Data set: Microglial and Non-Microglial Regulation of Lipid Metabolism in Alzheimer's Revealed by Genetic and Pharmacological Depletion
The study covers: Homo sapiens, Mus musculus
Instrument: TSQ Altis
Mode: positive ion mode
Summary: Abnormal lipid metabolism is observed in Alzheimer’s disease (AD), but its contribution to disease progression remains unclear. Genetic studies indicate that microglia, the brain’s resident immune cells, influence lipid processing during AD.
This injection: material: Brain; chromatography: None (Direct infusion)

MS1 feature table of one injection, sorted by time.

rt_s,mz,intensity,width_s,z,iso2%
56,875.5,4.6e5,273,-,-
56,863.6,4.5e5,17,-,-
56,534.2,4.4e5,16,-,-
56,542.3,4.2e5,24,-,-
56,990.3,4.0e5,13,-,-
56,588.2,3.9e5,8,-,-
56,724.8,3.9e5,4,-,-
56,567.6,3.6e5,4,-,-
56,539.5,3.5e5,4,-,-
56,626.6,3.5e5,255,-,-
56,609.5,3.4e5,250,-,-
56,897.0,3.3e5,258,-,-
56,558.6,5.8e5,9,-,-
56,561.3,5.5e5,6,-,-
56,960.5,4.6e5,11,-,-
56,690.5,4.2e5,252,-,-
56,829.6,4.2e5,4,-,-
56,939.0,3.8e5,5,-,-
56,899.0,3.4e5,248,-,-
57,745.5,6.5e5,254,-,-
57,587.2,4.8e5,31,-,-
57,952.5,4.3e5,274,-,-
57,630.6,4.0e5,9,-,-
57,646.7,4.0e5,249,-,-
57,714.0,3.8e5,246,1,-
57,654.7,3.7e5,5,-,-
57,645.0,3.5e5,5,-,-
57,668.4,1.2e6,5,-,-
57,571.4,7.3e5,9,-,-
57,560.9,5.7e5,8,-,-
57,639.3,5.7e5,257,-,-
57,532.8,4.9e5,4,-,-
57,665.1,4.2e5,250,-,-
57,920.0,3.8e5,2,-,-
57,908.4,3.7e5,249,-,-
57,720.3,3.4e5,279,-,-
57,864.2,3.3e5,244,-,-
58,641.4,5.6e5,255,-,-
58,508.2,5.5e5,54,-,-
58,638.4,4.8e5,265,-,-
58,895.5,4.4e5,282,-,-
58,852.0,4.2e5,7,-,-
58,732.6,4.2e5,5,-,-
58,622.3,4.0e5,263,-,-
58,984.4,3.8e5,245,-,-
58,645.4,8.3e5,9,-,-
58,679.6,7.9e5,247,-,-
58,567.2,7.2e5,6,-,-
58,644.4,7.2e5,4,-,-
58,559.3,6.8e5,12,1,-
58,553.4,6.5e5,6,-,-
58,577.3,4.9e5,6,-,-
58,584.2,4.2e5,7,-,-
58,691.5,4.2e5,247,-,-
58,643.6,4.0e5,248,-,-
58,635.4,3.9e5,256,-,-
58,883.6,3.8e5,271,-,-
58,936.2,3.8e5,4,-,-
58,709.9,3.8e5,247,-,-
58,585.3,3.6e5,7,-,-
58,536.0,3.6e5,7,-,-
58,960.8,3.6e5,5,-,-
58,504.2,3.5e5,8,-,-
58,654.3,3.4e5,273,-,-
58,837.9,3.4e5,246,-,-
58,655.9,3.4e5,246,-,-
58,975.7,3.3e5,260,-,-
59,580.3,6.9e5,3,-,-
59,576.8,5.1e5,3,-,-
59,514.2,4.2e5,8,-,-
59,531.8,3.7e5,5,-,-
59,727.5,3.6e5,259,-,-
59,885.3,3.5e5,248,-,-
59,958.5,3.4e5,258,-,-
59,871.4,3.7e5,251,-,-
59,990.5,3.5e5,245,1,-
60,538.2,1.3e6,2,-,-
60,734.6,6.4e5,244,-,-
60,511.9,5.9e5,5,-,-
60,730.5,5.3e5,249,-,-
60,541.2,4.8e5,5,-,-
60,683.8,4.5e5,6,-,-
60,674.7,4.1e5,246,-,-
60,616.3,4.1e5,250,-,-
60,720.9,3.9e5,249,-,-
60,623.5,3.7e5,249,-,-
60,642.1,3.7e5,249,-,-
60,620.2,3.5e5,258,-,-
60,602.3,7.4e5,253,-,-
60,603.4,7.1e5,248,1,-
60,631.4,5.5e5,267,-,-
60,869.5,4.1e5,312,-,-
60,732.0,4.1e5,251,-,-
60,877.7,4.1e5,250,-,-
60,691.0,3.9e5,250,-,-
60,608.6,3.6e5,246,-,-
303,966.4,4.8e5,290,-,-
303,828.7,4.1e5,247,-,-
303,853.0,3.5e5,249,-,-
306,687.5,3.7e5,13,-,-
306,902.9,3.3e5,5,-,-
307,962.7,3.8e5,270,-,-
309,625.2,8.2e5,28,-,-
309,754.2,7.5e5,10,-,-
309,922.5,6.2e5,13,-,-
310,661.1,3.3e5,25,-,-
311,687.4,4.2e5,43,-,-
311,824.8,3.7e5,7,-,-
311,623.8,3.5e5,9,-,-
312,936.5,4.2e5,269,-,-
312,941.5,3.9e5,262,-,-
312,863.5,3.5e5,273,-,-
313,662.5,4.8e5,27,-,-
314,663.5,4.1e5,12,-,-
314,908.5,3.6e5,294,-,-
314,750.1,3.5e5,14,-,-
315,708.2,3.8e5,8,-,-
315,600.9,3.6e5,25,-,-
315,881.5,6.0e5,16,-,-
316,684.8,3.9e5,25,-,-
316,787.1,3.9e5,6,-,-
316,913.6,3.7e5,16,-,-
316,914.6,3.7e5,284,-,-
317,890.7,3.6e5,9,-,-
319,700.7,5.3e5,12,-,-
319,877.4,3.5e5,40,-,-
319,750.4,8.1e5,20,-,-
320,943.6,7.5e5,8,-,-
320,641.4,5.4e5,7,-,-
321,703.5,5.0e5,4,-,-
322,887.9,4.2e5,6,-,-
322,730.5,3.8e5,6,-,-
323,675.2,4.8e5,7,-,-
323,997.7,4.6e5,6,-,-
323,913.4,3.3e5,7,-,-
323,705.7,3.3e5,22,-,-
324,778.3,5.0e5,9,-,-
324,614.2,3.6e5,22,-,-
326,916.5,7.4e5,4,1,-
326,692.7,4.7e5,10,-,-
327,631.1,9.3e5,4,-,-
327,935.8,4.8e5,4,-,-
327,639.3,4.8e5,24,-,-
327,632.4,4.7e5,10,-,-
327,709.4,3.4e5,11,-,-
328,669.0,6.9e5,7,-,-
328,929.0,3.4e5,12,-,-
330,647.2,6.4e5,6,-,-
330,964.5,4.2e5,10,1,-
330,746.8,3.9e5,14,-,-
330,756.8,3.6e5,11,-,-
330,898.8,3.5e5,11,1,-
331,668.4,5.7e5,13,-,-
331,826.4,5.1e5,313,-,-
331,901.3,4.1e5,10,-,-
332,628.2,6.2e5,4,-,-
332,629.3,4.4e5,22,-,-
332,904.4,3.3e5,6,-,-
332,896.2,3.3e5,6,-,-
333,608.4,3.3e5,14,-,-
335,730.3,4.3e5,14,-,-
335,642.4,5.6e5,5,-,-
335,938.5,3.5e5,48,-,-
335,666.5,3.5e5,33,-,-
336,961.6,6.4e5,7,-,-
336,685.6,6.1e5,10,1,-
337,902.8,5.9e5,8,-,-
337,750.9,4.3e5,14,-,-
337,675.5,4.1e5,11,-,-
337,658.8,3.8e5,14,-,-
337,826.2,3.4e5,18,-,-
337,937.5,3.3e5,19,-,-
338,620.4,4.2e5,14,-,-
338,621.3,3.9e5,23,-,-
338,645.4,3.6e5,43,-,-
339,852.5,4.5e5,32,-,-
339,640.6,3.5e5,20,-,-
339,616.4,4.4e5,10,-,-
339,617.5,4.3e5,38,-,-
339,600.9,3.8e5,14,-,-
340,631.3,7.4e5,25,-,-
341,648.6,4.5e5,23,-,-
341,649.4,4.4e5,17,-,-
342,632.4,6.0e5,7,-,-
342,970.3,4.3e5,10,1,-
342,856.3,3.6e5,6,-,-
343,935.5,5.6e5,4,1,-
343,868.2,4.6e5,8,-,-
343,700.7,4.3e5,9,-,-
344,697.8,7.4e5,3,1,-
344,752.3,5.0e5,9,-,-
344,899.1,3.9e5,14,-,-
344,896.2,3.4e5,10,-,-
345,619.0,4.3e5,9,-,-
345,880.2,3.9e5,9,-,-
345,663.4,3.4e5,22,-,-
347,705.4,5.5e5,10,-,-
347,909.2,4.0e5,16,-,-
347,602.4,3.9e5,15,-,-
347,675.3,3.5e5,14,-,-
